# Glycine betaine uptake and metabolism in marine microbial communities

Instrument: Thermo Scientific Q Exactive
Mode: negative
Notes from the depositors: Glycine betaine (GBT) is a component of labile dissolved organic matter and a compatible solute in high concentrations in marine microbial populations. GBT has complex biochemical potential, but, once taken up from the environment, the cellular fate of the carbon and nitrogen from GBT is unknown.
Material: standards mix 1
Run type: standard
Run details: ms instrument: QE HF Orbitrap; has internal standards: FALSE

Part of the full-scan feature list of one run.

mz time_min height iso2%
281.2489 4.15 6.3e5 -
336.3276 4.15 1.1e5 -
152.0320 4.17 1.4e5 -
74.0235 4.18 4.4e5 -
560.8759 4.20 1.9e5 -
136.0507 4.21 8.6e5 -
81.0446 4.21 8.0e5 -
68.0130 4.21 7.1e5 -
105.0447 4.21 6.4e5 -
82.0286 4.21 5.5e5 -
134.0350 4.21 5.3e5 -
157.0512 4.21 5.3e5 -
122.0349 4.21 4.8e5 -
124.0506 4.21 4.4e5 -
111.0553 4.21 4.3e5 -
95.0240 4.21 4.0e5 -
107.0240 4.21 3.6e5 -
138.0663 4.21 3.5e5 -
123.0665 4.21 3.4e5 -
96.0556 4.21 3.0e5 -
97.0396 4.21 2.2e5 -
191.0933 4.21 2.2e5 -
141.0005 4.21 1.0e5 -
121.0509 4.23 8.5e5 -
120.0557 4.23 7.6e5 -
133.0510 4.23 7.4e5 -
148.0508 4.23 6.8e5 -
130.0401 4.23 5.9e5 -
159.0669 4.23 5.6e5 -
118.0400 4.23 5.0e5 -
123.0553 4.23 5.0e5 -
177.0775 4.23 4.9e5 -
150.0664 4.23 4.8e5 -
147.0668 4.23 4.8e5 -
171.0669 4.23 4.8e5 -
131.0353 4.23 4.7e5 -
110.0349 4.23 4.6e5 -
186.0780 4.23 4.4e5 -
144.0558 4.23 3.7e5 -
162.0665 4.23 3.3e5 -
175.0619 4.23 3.3e5 -
173.0825 4.23 3.1e5 -
134.0714 4.23 2.6e5 -
172.0622 4.23 2.5e5 -
189.0776 4.23 2.5e5 -
149.0460 4.23 2.5e5 -
108.0192 4.23 2.3e5 -
146.0715 4.23 2.0e5 -
135.0666 4.23 1.8e5 -
213.0886 4.23 1.8e5 -
187.0619 4.23 1.6e5 -
162.0777 4.26 3.0e5 -
61.9981 4.28 1.7e5 -
239.1127 4.28 8.7e4 -
100.0393 4.29 1.2e5 -
60.9781 4.31 2.2e5 -
162.9593 4.32 1.8e5 -
60.9735 4.32 1.3e5 -
88.0028 4.32 1.2e5 -
128.0343 4.32 1.1e5 -
72.0079 4.34 1.0e5 -
173.1175 4.34 8.8e4 -
60.9739 4.35 1.4e5 -
102.0549 4.37 1.3e5 -
121.0509 4.39 6.8e5 -
107.0240 4.39 2.0e5 -
336.3278 4.39 1.3e5 -
280.2650 4.39 8.2e4 -
61.0173 4.40 5.1e5 -
123.9010 4.40 1.2e5 -
239.1400 4.42 1.1e5 -
117.0182 4.42 1.1e5 -
194.9054 4.45 3.5e5 -
325.1846 4.45 1.5e5 -
132.0557 4.46 4.5e5 -
264.1091 4.46 2.3e5 -
96.0080 4.46 7.6e4 -
188.9389 4.48 1.5e5 -
256.2364 4.50 3.8e5 -
228.9317 4.50 1.6e5 -
80.9156 4.50 9.8e4 -
96.0556 4.51 1.1e5 -
61.0174 4.53 6.9e5 -
100.0393 4.53 1.1e5 -
87.0076 4.53 1.1e5 -
61.1145 4.54 7.8e5 -
60.8695 4.54 6.9e5 -
239.1127 4.54 9.6e4 -
208.0610 4.56 1.2e5 -
99.0076 4.56 1.0e5 -
141.0005 4.56 9.9e4 -
61.0165 4.59 8.5e5 -
63.9994 4.59 1.5e5 -
157.0511 4.61 1.6e5 -
187.0616 4.61 1.0e5 -
162.0665 4.62 1.5e5 -
115.0390 4.62 1.1e5 -
61.0359 4.64 2.8e5 -
227.8739 4.64 2.3e5 -
84.0079 4.65 2.4e5 -
60.9570 4.65 2.3e5 -
137.9396 4.65 2.1e5 -
95.0239 4.65 2.0e5 -
60.9733 4.65 1.7e5 -
131.0353 4.65 1.6e5 -
135.0666 4.65 1.6e5 -
107.0241 4.65 1.4e5 -
157.0114 4.65 1.2e5 -
162.0776 4.65 1.1e5 -
109.0396 4.67 8.9e5 -
82.0398 4.67 6.2e5 -
91.0290 4.67 6.0e5 -
92.0242 4.67 4.1e5 -
560.8761 4.67 2.6e5 -
138.0663 4.67 1.6e5 -
118.0399 4.68 1.8e5 -
238.1276 4.68 1.0e5 -
80.9156 4.68 9.9e4 -
162.9593 4.70 1.8e5 -
325.1846 4.71 1.4e5 -
138.0187 4.76 1.5e5 -
164.0345 4.78 2.2e5 -
63.9995 4.78 1.2e5 -
72.0079 4.78 1.2e5 -
114.9351 4.81 7.2e5 -
172.9572 4.84 2.0e5 -
87.0077 4.84 1.3e5 -
120.0556 4.86 8.2e5 -
130.0400 4.86 8.2e5 -
121.0509 4.86 6.8e5 -
171.0669 4.86 6.2e5 -
60.8695 4.86 5.9e5 -
107.0433 4.86 5.7e5 -
131.0353 4.86 5.6e5 -
157.0512 4.86 5.5e5 -
186.0779 4.86 5.2e5 -
118.0400 4.86 4.8e5 -
175.0619 4.86 3.4e5 -
150.0664 4.86 3.0e5 -
144.0557 4.86 2.8e5 -
96.0555 4.86 2.0e5 -
87.0188 4.86 1.0e5 -
60.8695 4.90 6.1e5 -
213.0733 4.90 1.5e5 -
111.0189 4.90 9.3e4 -
61.0017 4.92 8.4e5 -
123.9010 4.92 1.2e5 -
61.0165 4.93 7.7e5 -
89.0232 4.93 3.2e5 -
122.9665 4.93 1.5e5 -
61.9984 4.95 2.1e5 -
336.3276 4.95 1.5e5 -
188.0929 4.95 9.9e4 -
227.8750 4.96 1.9e5 -
61.0270 4.98 3.0e5 -
114.9351 4.99 7.1e5 -
68.0130 5.01 8.9e5 -
120.0556 5.01 7.8e5 -
136.0506 5.01 7.1e5 -
123.0553 5.01 6.9e5 -
133.0510 5.01 6.6e5 -
82.0286 5.01 6.6e5 -
148.0507 5.01 6.0e5 -
134.0350 5.01 5.9e5 -
111.0553 5.01 5.9e5 -
150.0664 5.01 5.8e5 -
110.0348 5.01 5.3e5 -
171.0668 5.01 5.3e5 -
60.8694 5.01 5.1e5 -
159.0668 5.01 5.1e5 -
86.0236 5.01 4.9e5 -
81.0446 5.01 4.9e5 -
66.0085 5.01 4.8e5 -
124.0505 5.01 4.8e5 -
99.0188 5.01 4.5e5 -
147.0667 5.01 4.5e5 -
138.0663 5.01 4.4e5 -
95.0239 5.01 4.4e5 -
65.9972 5.01 3.9e5 -
108.0555 5.01 3.4e5 -
107.0240 5.01 3.3e5 -
96.0556 5.01 3.1e5 -
134.0714 5.01 3.1e5 -
97.0396 5.01 2.9e5 -
177.0775 5.01 2.9e5 -
162.0777 5.01 2.8e5 -
198.0780 5.01 2.7e5 -
189.0774 5.01 2.6e5 -
114.0186 5.01 2.6e5 -
108.0192 5.01 2.4e5 -
149.0460 5.01 2.3e5 -
160.0508 5.01 2.0e5 -
125.0346 5.01 2.0e5 -
121.0397 5.01 2.0e5 -
213.0884 5.01 1.8e5 -
184.0622 5.01 1.6e5 -
202.0729 5.01 1.6e5 -
151.0617 5.01 9.9e4 -
281.2487 5.03 1.4e5 -
186.0780 5.04 4.5e5 -
